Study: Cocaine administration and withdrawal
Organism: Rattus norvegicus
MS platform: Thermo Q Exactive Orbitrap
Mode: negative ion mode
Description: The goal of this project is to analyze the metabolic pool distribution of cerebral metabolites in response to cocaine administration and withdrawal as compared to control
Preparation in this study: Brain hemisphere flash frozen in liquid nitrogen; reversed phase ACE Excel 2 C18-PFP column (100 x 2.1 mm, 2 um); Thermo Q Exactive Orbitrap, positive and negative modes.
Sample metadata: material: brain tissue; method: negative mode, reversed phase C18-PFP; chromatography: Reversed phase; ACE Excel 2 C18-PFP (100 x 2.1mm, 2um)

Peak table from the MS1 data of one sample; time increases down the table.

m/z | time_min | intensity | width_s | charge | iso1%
454.9 | 5.29 | 1.7e6 | 2 | 1 | 38
528.7 | 5.29 | 1.2e6 | 1 | - | -
494.2 | 5.29 | 8.2e5 | 1 | 1 | 22
272.9 | 5.29 | 3.5e5 | 1 | - | -
480.0 | 5.29 | 2.3e5 | 3 | - | -
354.8 | 5.29 | 2.0e5 | 3 | - | -
552.0 | 5.29 | 1.6e5 | 1 | - | -
295.3 | 5.29 | 7.8e4 | 3 | - | -
504.9 | 5.30 | 2.2e6 | 2 | - | -
455.2 | 5.30 | 6.1e5 | 2 | - | -
504.0 | 5.30 | 5.4e5 | 3 | - | -
893.3 | 5.30 | 1.3e5 | 3 | - | -
656.7 | 5.30 | 9.6e4 | 2 | - | -
718.6 | 5.30 | 8.4e4 | 4 | - | -
949.3 | 5.30 | 6.0e4 | 1 | 1 | 65
538.7 | 5.30 | 5.9e4 | 3 | - | -
301.2 | 5.31 | 7.9e7 | 2 | 1 | 21
277.2 | 5.31 | 4.2e7 | 2 | 1 | 21
602.7 | 5.31 | 1.8e7 | 2 | 1 | 39
578.6 | 5.31 | 8.2e6 | 2 | - | -
554.8 | 5.31 | 6.9e6 | 2 | 1 | 26
569.3 | 5.31 | 6.7e6 | 2 | 1 | 28
601.7 | 5.31 | 3.2e6 | 2 | - | -
580.0 | 5.31 | 2.2e6 | 2 | 1 | 36
322.9 | 5.31 | 6.4e5 | 2 | - | -
553.7 | 5.31 | 6.1e5 | 2 | - | -
553.0 | 5.31 | 3.4e5 | 2 | - | -
346.5 | 5.31 | 1.8e5 | 3 | - | -
530.8 | 5.31 | 5.9e6 | 2 | 1 | 25
481.3 | 5.31 | 9.3e5 | 2 | - | -
529.7 | 5.31 | 8.4e5 | 3 | - | -
265.2 | 5.31 | 4.6e5 | 2 | - | -
660.4 | 5.31 | 2.6e5 | 1 | 1 | 67
557.9 | 5.31 | 1.1e5 | 1 | - | -
659.5 | 5.31 | 6.9e4 | 2 | - | -
325.2 | 5.32 | 3.3e6 | 2 | 1 | 22
511.5 | 5.32 | 7.3e4 | 3 | - | -
298.9 | 5.33 | 1.5e6 | 2 | 1 | 34
298.3 | 5.33 | 2.5e5 | 3 | - | -
293.3 | 5.33 | 1.5e5 | 2 | - | -
519.0 | 5.33 | 1.1e5 | 3 | - | -
646.6 | 5.33 | 9.6e4 | 2 | - | -
289.4 | 5.33 | 8.2e4 | 3 | - | -
366.1 | 5.33 | 7.7e4 | 4 | - | -
253.2 | 5.33 | 1.5e8 | 2 | 1 | 16
506.9 | 5.33 | 5.5e7 | 2 | 1 | 29
619.3 | 5.33 | 2.2e7 | 2 | 1 | 31
531.5 | 5.33 | 9.9e5 | 3 | - | -
612.4 | 5.33 | 1.5e5 | 4 | - | -
433.4 | 5.33 | 8.1e4 | 2 | - | -
595.3 | 5.34 | 1.7e7 | 2 | 1 | 34
506.1 | 5.34 | 5.8e6 | 2 | - | -
494.4 | 5.34 | 1.7e6 | 2 | - | -
266.2 | 5.34 | 1.1e5 | 3 | - | -
496.1 | 5.34 | 1.3e6 | 1 | 1 | 8
271.3 | 5.34 | 8.5e4 | 2 | - | -
241.3 | 5.35 | 1.5e7 | 2 | 1 | 17
315.3 | 5.35 | 3.0e5 | 2 | - | -
484.0 | 5.35 | 2.4e5 | 2 | - | -
349.1 | 5.35 | 2.1e5 | 4 | - | -
545.4 | 5.35 | 2.1e5 | 5 | - | -
286.9 | 5.35 | 1.6e5 | 1 | - | -
112.0 | 5.35 | 1.1e5 | 2 | - | -
445.4 | 5.35 | 9.2e4 | 2 | - | -
657.4 | 5.35 | 6.4e4 | 5 | - | -
327.3 | 5.36 | 1.4e7 | 2 | 1 | 29
532.9 | 5.36 | 2.0e6 | 2 | 1 | 37
520.3 | 5.36 | 1.1e6 | 4 | - | -
673.7 | 5.36 | 6.0e4 | 2 | - | -
630.8 | 5.36 | 5.4e6 | 2 | - | -
654.7 | 5.36 | 1.8e6 | 2 | 1 | 41
581.4 | 5.36 | 1.4e6 | 3 | - | -
629.8 | 5.36 | 8.0e5 | 2 | - | -
585.2 | 5.36 | 4.6e5 | 4 | - | -
279.3 | 5.37 | 9.0e7 | 2 | 1 | 18
303.3 | 5.37 | 7.2e7 | 2 | 1 | 21
558.9 | 5.37 | 2.8e7 | 2 | 1 | 31
582.8 | 5.37 | 2.5e7 | 1 | 1 | 29
606.8 | 5.37 | 1.7e7 | 2 | 1 | 24
605.9 | 5.37 | 3.5e6 | 2 | - | -
557.9 | 5.37 | 3.1e6 | 2 | - | -
339.2 | 5.37 | 1.9e6 | 2 | 1 | 30
324.9 | 5.37 | 1.6e6 | 2 | 1 | 30
481.4 | 5.37 | 4.6e5 | 2 | - | -
297.2 | 5.37 | 1.4e5 | 4 | - | -
283.3 | 5.37 | 9.8e4 | 2 | - | -
947.2 | 5.37 | 6.4e4 | 2 | - | -
621.4 | 5.38 | 2.0e6 | 2 | 1 | 62
638.4 | 5.38 | 9.2e5 | 2 | 1 | 25
648.8 | 5.38 | 1.1e5 | 2 | - | -
988.0 | 5.38 | 8.8e4 | 2 | - | -
637.0 | 5.38 | 5.9e4 | 2 | - | -
546.8 | 5.38 | 3.4e6 | 2 | - | -
632.8 | 5.38 | 1.5e6 | 2 | 1 | 61
571.2 | 5.38 | 1.1e6 | 2 | - | -
291.4 | 5.38 | 2.8e5 | 3 | - | -
548.9 | 5.38 | 2.1e5 | 2 | - | -
329.3 | 5.39 | 7.4e7 | 2 | 1 | 20
267.3 | 5.39 | 1.3e7 | 1 | 1 | 22
658.8 | 5.39 | 1.3e7 | 2 | 1 | 33
608.8 | 5.39 | 5.2e6 | 1 | 1 | 43
596.6 | 5.39 | 2.1e6 | 2 | - | -
478.5 | 5.39 | 2.1e5 | 2 | 1 | 33
682.6 | 5.39 | 1.7e5 | 1 | - | -
112.0 | 5.39 | 1.4e5 | 4 | - | -
599.2 | 5.39 | 1.4e5 | 2 | - | -
375.8 | 5.39 | 1.2e5 | 1 | - | -
573.3 | 5.39 | 9.4e4 | 2 | - | -
472.4 | 5.39 | 7.1e4 | 3 | - | -
658.1 | 5.40 | 1.5e6 | 2 | - | -
584.8 | 5.40 | 1.5e6 | 3 | - | -
483.4 | 5.40 | 1.3e6 | 1 | 1 | 30
534.9 | 5.40 | 1.1e6 | 2 | 1 | 36
534.1 | 5.40 | 4.7e5 | 3 | - | -
522.2 | 5.41 | 9.4e6 | 2 | 1 | 18
544.4 | 5.41 | 2.6e5 | 2 | - | -
317.4 | 5.41 | 1.7e5 | 3 | - | -
597.3 | 5.42 | 1.3e7 | 2 | 1 | 28
560.8 | 5.42 | 7.4e6 | 3 | - | -
510.2 | 5.42 | 7.1e6 | 2 | - | -
559.7 | 5.42 | 1.7e6 | 2 | - | -
435.4 | 5.42 | 3.4e5 | 2 | 1 | 37
367.9 | 5.42 | 2.2e5 | 3 | - | -
350.9 | 5.42 | 2.1e5 | 2 | - | -
650.8 | 5.42 | 1.1e5 | 2 | - | -
417.4 | 5.42 | 6.2e4 | 3 | - | -
255.3 | 5.42 | 1.2e8 | 3 | 1 | 18
511.0 | 5.42 | 4.9e7 | 2 | 1 | 26
305.3 | 5.42 | 3.9e7 | 2 | 1 | 20
560.4 | 5.42 | 5.4e6 | 2 | - | -
561.0 | 5.42 | 5.3e6 | 4 | - | -
610.8 | 5.42 | 4.0e6 | 1 | 1 | 32
301.0 | 5.42 | 1.4e6 | 3 | - | -
302.0 | 5.42 | 5.0e5 | 1 | - | -
509.3 | 5.43 | 2.4e6 | 3 | - | -
293.3 | 5.43 | 1.3e6 | 2 | - | -
634.7 | 5.43 | 7.2e5 | 2 | 1 | 48
636.8 | 5.43 | 4.1e5 | 2 | - | -
633.5 | 5.43 | 2.6e5 | 2 | - | -
536.7 | 5.43 | 8.3e6 | 2 | - | -
586.9 | 5.43 | 2.8e6 | 2 | 1 | 31
538.0 | 5.43 | 2.5e6 | 2 | - | -
609.6 | 5.43 | 2.2e5 | 1 | - | -
325.4 | 5.43 | 1.5e5 | 4 | - | -
845.0 | 5.43 | 1.1e5 | 4 | - | -
352.1 | 5.43 | 6.6e4 | 3 | - | -
267.3 | 5.44 | 7.8e5 | 2 | - | -
587.4 | 5.44 | 6.6e5 | 4 | - | -
548.9 | 5.44 | 4.9e5 | 2 | - | -
575.0 | 5.44 | 1.5e5 | 3 | - | -
685.1 | 5.44 | 1.1e5 | 3 | - | -
647.4 | 5.44 | 8.0e4 | 3 | - | -
473.4 | 5.45 | 2.6e6 | 2 | 1 | 36
614.2 | 5.45 | 8.2e5 | 2 | - | -
585.6 | 5.45 | 6.2e5 | 3 | - | -
716.5 | 5.45 | 1.6e5 | 6 | - | -
314.8 | 5.45 | 1.3e5 | 2 | - | -
918.9 | 5.45 | 1.2e5 | 3 | - | -
945.5 | 5.45 | 6.3e4 | 4 | - | -
281.3 | 5.46 | 1.7e8 | 3 | 1 | 21
562.9 | 5.46 | 1.1e8 | 2 | 1 | 26
561.9 | 5.46 | 1.3e7 | 2 | - | -
327.0 | 5.46 | 2.6e6 | 3 | 1 | 25
889.3 | 5.46 | 1.7e5 | 2 | - | -
349.5 | 5.46 | 1.3e5 | 2 | - | -
728.4 | 5.46 | 9.8e4 | 3 | - | -
297.2 | 5.46 | 6.9e4 | 3 | - | -
585.4 | 5.46 | 6.9e5 | 3 | - | -
393.5 | 5.46 | 1.6e5 | 2 | - | -
616.0 | 5.46 | 1.3e5 | 2 | - | -
498.4 | 5.47 | 2.0e6 | 2 | 1 | 22
613.3 | 5.47 | 1.3e6 | 3 | - | -
550.5 | 5.47 | 9.3e5 | 1 | - | -
394.0 | 5.47 | 2.5e5 | 2 | - | -
716.1 | 5.47 | 1.8e5 | 2 | - | -
727.0 | 5.47 | 1.3e5 | 3 | - | -
439.4 | 5.47 | 1.2e5 | 2 | - | -
640.3 | 5.48 | 2.7e6 | 2 | 1 | 31
355.3 | 5.48 | 1.7e5 | 2 | - | -
313.8 | 5.48 | 1.6e5 | 2 | - | -
610.3 | 5.48 | 1.2e5 | 2 | - | -
819.3 | 5.48 | 1.1e5 | 3 | - | -
686.7 | 5.48 | 6.1e4 | 3 | - | -
551.0 | 5.48 | 5.3e6 | 2 | 1 | 20
611.9 | 5.48 | 3.6e5 | 2 | - | -
602.8 | 5.48 | 2.3e5 | 2 | 1 | 50
377.0 | 5.48 | 1.4e5 | 2 | - | -
559.9 | 5.48 | 1.2e5 | 2 | - | -
628.1 | 5.48 | 8.3e4 | 3 | - | -
604.3 | 5.48 | 7.6e4 | 2 | - | -
365.2 | 5.48 | 7.0e4 | 4 | 1 | 29
331.3 | 5.49 | 1.8e7 | 2 | 1 | 28
474.3 | 5.49 | 6.8e5 | 2 | 1 | 34
662.9 | 5.49 | 5.2e5 | 2 | - | -
549.8 | 5.49 | 4.2e5 | 2 | - | -
540.0 | 5.49 | 2.5e5 | 4 | - | -
601.4 | 5.49 | 2.2e5 | 2 | - | -
253.3 | 5.49 | 1.8e5 | 7 | - | -
247.2 | 5.49 | 1.1e5 | 2 | - | -
652.5 | 5.49 | 8.9e4 | 2 | - | -
261.2 | 5.49 | 6.5e4 | 1 | - | -
302.4 | 5.50 | 1.8e5 | 2 | - | -
301.4 | 5.50 | 6.8e4 | 2 | - | -
299.3 | 5.50 | 6.3e4 | 2 | - | -
248.3 | 5.50 | 2.7e5 | 1 | 1 | 14
319.3 | 5.51 | 1.1e6 | 2 | 1 | 24
538.7 | 5.51 | 7.8e5 | 2 | - | -
588.7 | 5.51 | 8.6e4 | 3 | - | -
269.3 | 5.51 | 2.8e7 | 3 | 1 | 18
450.3 | 5.51 | 1.9e6 | 2 | 1 | 21
539.0 | 5.51 | 1.5e6 | 3 | - | -
577.0 | 5.51 | 5.1e5 | 2 | 1 | 43
576.3 | 5.51 | 3.9e5 | 1 | - | -
314.9 | 5.51 | 3.2e5 | 3 | 1 | 19
901.1 | 5.51 | 1.6e5 | 2 | 1 | 58
541.1 | 5.51 | 6.2e4 | 2 | - | -
307.3 | 5.52 | 9.9e6 | 2 | 1 | 23
205.2 | 5.52 | 7.6e5 | 2 | 1 | 13
352.9 | 5.52 | 1.8e5 | 2 | 1 | 25
339.3 | 5.52 | 1.4e5 | 2 | - | -
950.8 | 5.52 | 8.2e4 | 2 | - | -
534.0 | 5.52 | 8.0e4 | 2 | - | -
476.3 | 5.53 | 8.7e5 | 2 | 1 | 20
927.0 | 5.53 | 9.0e4 | 2 | - | -
237.3 | 5.53 | 8.2e4 | 2 | - | -
871.5 | 5.53 | 1.9e5 | 2 | 1 | 41
874.8 | 5.53 | 9.5e4 | 3 | - | -
435.4 | 5.53 | 7.5e4 | 2 | - | -
357.4 | 5.54 | 1.1e6 | 2 | 1 | 31
876.4 | 5.54 | 6.9e4 | 3 | 1 | 62
112.0 | 5.55 | 1.6e5 | 7 | - | -
875.4 | 5.55 | 7.7e4 | 5 | - | -
295.3 | 5.55 | 7.8e6 | 2 | 1 | 19
340.9 | 5.55 | 2.1e5 | 1 | 1 | 25
591.0 | 5.55 | 1.3e5 | 1 | 1 | 37
599.4 | 5.55 | 9.0e4 | 2 | - | -
500.3 | 5.56 | 1.8e6 | 1 | 1 | 23
616.6 | 5.56 | 8.4e4 | 4 | - | -
318.6 | 5.57 | 4.8e7 | 2 | 1 | 16
637.5 | 5.57 | 3.4e6 | 1 | 1 | 37
636.5 | 5.57 | 2.3e6 | 1 | - | -
364.3 | 5.57 | 9.4e5 | 2 | 1 | 26
614.3 | 5.57 | 4.4e5 | 1 | - | -
613.4 | 5.57 | 1.6e5 | 2 | - | -
978.1 | 5.57 | 7.5e4 | 2 | - | -
280.4 | 5.57 | 6.0e4 | 10 | - | -
317.7 | 5.58 | 1.4e7 | 2 | - | -
316.7 | 5.58 | 1.5e6 | 2 | - | -
363.4 | 5.58 | 2.2e5 | 2 | - | -
559.7 | 5.58 | 8.3e4 | 3 | - | -
976.6 | 5.58 | 8.0e4 | 2 | - | -
476.3 | 5.58 | 2.9e6 | 2 | 1 | 24
602.3 | 5.58 | 2.5e6 | 1 | 1 | 29
953.0 | 5.58 | 4.8e5 | 2 | 1 | 58
333.4 | 5.58 | 4.4e5 | 3 | 1 | 26
600.9 | 5.58 | 3.6e5 | 2 | - | -
635.7 | 5.58 | 2.4e5 | 3 | - | -
600.1 | 5.58 | 2.1e5 | 2 | - | -
897.4 | 5.58 | 1.7e5 | 2 | - | -
560.6 | 5.58 | 6.5e4 | 4 | - | -
922.1 | 5.59 | 7.2e4 | 2 | - | -
872.9 | 5.59 | 6.4e4 | 4 | - | -
923.4 | 5.59 | 5.9e4 | 2 | - | -
283.3 | 5.60 | 9.8e7 | 2 | 1 | 18
566.9 | 5.60 | 2.2e7 | 2 | 1 | 24
328.9 | 5.60 | 1.8e6 | 2 | 1 | 19
616.0 | 5.60 | 7.9e5 | 2 | 1 | 37
824.4 | 5.60 | 7.1e5 | 2 | 1 | 48
615.2 | 5.60 | 3.3e5 | 3 | - | -
315.9 | 5.60 | 2.5e5 | 3 | - | -
589.6 | 5.60 | 1.8e5 | 2 | - | -
629.1 | 5.60 | 1.0e5 | 3 | 1 | 48
730.2 | 5.60 | 8.9e4 | 2 | 1 | 29
381.0 | 5.60 | 8.7e4 | 2 | - | -
729.0 | 5.60 | 8.2e4 | 2 | - | -
687.3 | 5.60 | 7.9e4 | 2 | - | -
396.0 | 5.60 | 6.1e4 | 3 | - | -
565.9 | 5.60 | 1.8e6 | 2 | - | -
872.2 | 5.60 | 6.3e4 | 2 | - | -
607.0 | 5.61 | 2.0e5 | 2 | - | -
231.3 | 5.61 | 1.5e5 | 2 | - | -
608.1 | 5.61 | 1.3e5 | 2 | - | -
367.1 | 5.61 | 5.9e4 | 4 | - | -
562.6 | 5.61 | 5.8e4 | 3 | - | -
464.3 | 5.62 | 2.0e5 | 2 | 1 | 19
452.3 | 5.62 | 1.6e5 | 1 | 1 | 23
554.1 | 5.62 | 1.0e5 | 2 | 1 | 38
635.4 | 5.62 | 9.5e4 | 2 | - | -
249.3 | 5.62 | 9.2e4 | 2 | - | -
337.2 | 5.62 | 7.4e4 | 2 | - | -
873.6 | 5.62 | 7.3e4 | 3 | - | -
537.9 | 5.62 | 6.2e4 | 2 | - | -
632.8 | 5.62 | 7.8e4 | 13 | - | -
254.5 | 5.62 | 6.3e4 | 4 | - | -
323.0 | 5.63 | 7.3e4 | 2 | - | -
578.1 | 5.64 | 2.8e5 | 2 | 1 | 40
592.0 | 5.64 | 2.6e5 | 2 | 1 | 41
875.1 | 5.64 | 1.0e5 | 3 | 1 | 78
923.4 | 5.64 | 8.8e4 | 2 | 1 | 51
309.3 | 5.65 | 9.2e6 | 2 | 1 | 21
359.3 | 5.65 | 2.3e5 | 2 | 1 | 34
619.0 | 5.65 | 1.5e5 | 2 | 1 | 47
354.9 | 5.65 | 1.4e5 | 2 | 1 | 39
391.8 | 5.66 | 7.0e4 | 4 | - | -
659.8 | 5.66 | 6.1e4 | 4 | - | -
478.3 | 5.66 | 2.1e6 | 2 | 1 | 26
363.2 | 5.66 | 7.6e5 | 2 | 1 | 23
295.3 | 5.66 | 3.0e5 | 2 | 1 | 23
957.0 | 5.66 | 2.3e5 | 1 | 1 | 62
392.8 | 5.66 | 1.8e5 | 2 | 1 | 21
289.3 | 5.66 | 1.4e5 | 2 | 1 | 17
219.2 | 5.66 | 1.4e5 | 3 | 1 | 18
561.8 | 5.66 | 9.9e4 | 2 | - | -
658.8 | 5.66 | 8.5e4 | 2 | - | -
979.5 | 5.66 | 8.2e4 | 1 | 1 | 70
275.3 | 5.67 | 4.9e5 | 2 | 1 | 19
257.3 | 5.67 | 2.9e5 | 2 | 1 | 19
392.5 | 5.67 | 2.1e5 | 2 | 1 | 18
380.9 | 5.67 | 7.5e4 | 1 | 1 | 35
971.2 | 5.68 | 8.8e4 | 2 | 1 | 51
348.9 | 5.68 | 7.2e4 | 2 | 1 | 29
297.3 | 5.68 | 1.4e6 | 2 | 1 | 22
567.9 | 5.68 | 1.0e6 | 2 | 1 | 28
538.3 | 5.68 | 1.1e5 | 2 | 1 | 43
407.3 | 5.68 | 7.5e4 | 2 | - | -
508.5 | 5.68 | 6.4e4 | 8 | 1 | 42
452.3 | 5.69 | 7.6e5 | 2 | 1 | 28
554.1 | 5.69 | 6.8e5 | 2 | 1 | 28
604.1 | 5.69 | 1.0e5 | 2 | - | -
945.3 | 5.69 | 7.3e4 | 2 | 1 | 55
594.0 | 5.71 | 2.0e5 | 2 | 1 | 33
580.1 | 5.71 | 1.8e5 | 2 | 1 | 33
335.3 | 5.72 | 1.1e5 | 2 | 1 | 38
979.4 | 5.73 | 8.3e4 | 3 | 1 | 71
957.1 | 5.74 | 1.8e6 | 2 | 1 | 50
297.3 | 5.74 | 1.6e6 | 2 | 1 | 18
251.3 | 5.74 | 1.1e5 | 3 | 1 | 22
478.3 | 5.74 | 9.0e6 | 2 | 1 | 27
561.8 | 5.75 | 1.1e5 | 4 | 1 | 20
618.0 | 5.76 | 6.3e5 | 2 | 1 | 31
695.4 | 5.76 | 5.4e5 | 2 | 1 | 46
604.1 | 5.76 | 4.4e5 | 2 | 1 | 29
617.3 | 5.76 | 1.0e5 | 2 | - | -
588.2 | 5.76 | 8.4e4 | 2 | 1 | 34
694.7 | 5.76 | 7.1e4 | 4 | - | -
710.9 | 5.76 | 5.8e4 | 2 | 1 | 38
594.0 | 5.78 | 1.2e6 | 2 | 1 | 33
580.1 | 5.78 | 7.9e5 | 2 | 1 | 33
564.2 | 5.78 | 1.7e5 | 2 | 1 | 26
593.4 | 5.78 | 1.5e5 | 2 | - | -
492.4 | 5.78 | 1.4e5 | 2 | 1 | 34
323.4 | 5.78 | 1.3e5 | 2 | 1 | 35
417.4 | 5.78 | 8.7e4 | 3 | - | -
663.8 | 5.78 | 7.2e4 | 4 | 1 | 40
466.3 | 5.78 | 7.1e4 | 2 | 1 | 18
433.3 | 5.78 | 6.7e4 | 2 | 1 | 43
374.0 | 5.78 | 6.3e4 | 3 | - | -
389.2 | 5.79 | 4.7e6 | 2 | 1 | 25
283.2 | 5.79 | 2.3e6 | 2 | 1 | 24
301.3 | 5.79 | 1.6e6 | 2 | 1 | 20
418.7 | 5.79 | 6.7e5 | 2 | 1 | 19
407.0 | 5.79 | 6.3e5 | 2 | 1 | 21
315.2 | 5.79 | 5.2e5 | 2 | 1 | 21
375.0 | 5.79 | 5.1e5 | 2 | 1 | 21
297.2 | 5.79 | 1.8e5 | 2 | 1 | 24
374.3 | 5.79 | 1.6e5 | 4 | - | -
406.2 | 5.79 | 1.0e5 | 2 | - | -
421.1 | 5.79 | 8.1e4 | 2 | 1 | 35
403.3 | 5.79 | 7.7e4 | 2 | 1 | 27
239.3 | 5.80 | 6.8e4 | 2 | 1 | 15
889.3 | 5.80 | 6.7e4 | 4 | - | -
876.4 | 5.80 | 7.6e4 | 3 | - | -
874.8 | 5.81 | 1.1e5 | 4 | - | -
277.2 | 5.84 | 3.6e6 | 2 | 1 | 21
394.7 | 5.84 | 1.6e6 | 2 | 1 | 13
365.2 | 5.84 | 1.4e6 | 2 | 1 | 25
350.9 | 5.84 | 1.1e6 | 2 | 1 | 18
259.2 | 5.84 | 1.1e6 | 2 | 1 | 18
291.2 | 5.84 | 3.1e5 | 2 | 1 | 16
382.9 | 5.84 | 2.4e5 | 2 | 1 | 20
875.4 | 5.84 | 1.4e5 | 7 | - | -
370.8 | 5.84 | 1.4e5 | 2 | 1 | 23
630.1 | 5.84 | 8.4e4 | 2 | 1 | 37
91.1 | 5.84 | 7.7e4 | 2 | - | -
581.8 | 5.84 | 6.7e4 | 2 | 1 | 26
644.0 | 5.84 | 6.6e4 | 2 | 1 | 58
273.3 | 5.84 | 1.4e5 | 2 | 1 | 12
393.5 | 5.84 | 9.6e4 | 4 | - | -
254.3 | 5.84 | 8.1e4 | 2 | - | -
556.0 | 5.85 | 1.1e5 | 2 | - | -
570.1 | 5.85 | 9.0e4 | 2 | - | -
311.3 | 5.88 | 7.8e6 | 2 | 1 | 22
622.9 | 5.88 | 1.7e5 | 1 | 1 | 38
356.9 | 5.88 | 1.7e5 | 2 | 1 | 17
606.1 | 5.90 | 6.9e4 | 4 | 1 | 61
253.2 | 5.91 | 4.2e6 | 2 | 1 | 18
370.8 | 5.91 | 1.8e6 | 2 | 1 | 13
326.9 | 5.91 | 1.2e6 | 2 | 1 | 26
326.3 | 5.91 | 3.6e5 | 3 | - | -
875.1 | 5.91 | 1.1e5 | 2 | - | -
